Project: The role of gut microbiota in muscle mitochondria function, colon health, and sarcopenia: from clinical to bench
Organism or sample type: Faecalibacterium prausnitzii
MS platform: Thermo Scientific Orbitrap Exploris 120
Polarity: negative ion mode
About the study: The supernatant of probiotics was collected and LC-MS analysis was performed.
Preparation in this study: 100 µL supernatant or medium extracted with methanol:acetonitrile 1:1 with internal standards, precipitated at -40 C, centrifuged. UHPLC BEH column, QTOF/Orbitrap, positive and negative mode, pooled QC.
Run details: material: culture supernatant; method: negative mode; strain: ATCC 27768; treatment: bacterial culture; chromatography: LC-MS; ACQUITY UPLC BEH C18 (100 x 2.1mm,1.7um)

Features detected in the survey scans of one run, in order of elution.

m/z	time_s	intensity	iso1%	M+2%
474.3	170	4.3e5	-	-
692.3	170	4.1e5	-	-
423.2	170	3.5e5	-	-
758.5	170	2.5e5	-	-
963.6	170	2.4e5	-	-
632.3	170	1.6e5	-	-
207.1	171	2.7e6	-	-
370.2	171	2.6e6	-	-
647.3	171	2.4e6	-	-
245.1	171	2.4e6	-	-
364.1	171	2.4e6	-	-
72.3	171	2.1e6	-	-
564.2	171	2.1e6	34	-
241.1	171	2.0e6	-	-
264.1	171	1.7e6	-	-
391.1	171	1.5e6	-	-
560.3	171	1.5e6	-	-
979.5	171	1.1e6	62	-
443.2	171	1.0e6	-	-
441.2	171	7.8e5	-	-
72.4	171	6.3e5	-	-
536.2	171	4.7e5	-	-
698.3	171	3.9e5	-	-
271.1	171	3.0e5	-	-
508.3	171	2.9e5	-	-
728.4	171	2.6e5	-	-
515.2	171	2.5e5	-	-
169.1	171	1.8e5	-	-
91.0	171	1.8e5	-	-
363.2	171	2.1e6	-	-
413.2	171	2.1e6	-	-
100.0	171	1.4e6	-	-
956.4	171	1.2e6	33	-
439.2	171	1.1e6	-	-
472.2	171	1.1e6	24	-
454.3	171	9.5e5	-	-
470.3	171	8.8e5	-	-
111.0	171	8.7e5	-	-
661.3	171	8.0e5	39	-
74.0	171	7.7e5	-	-
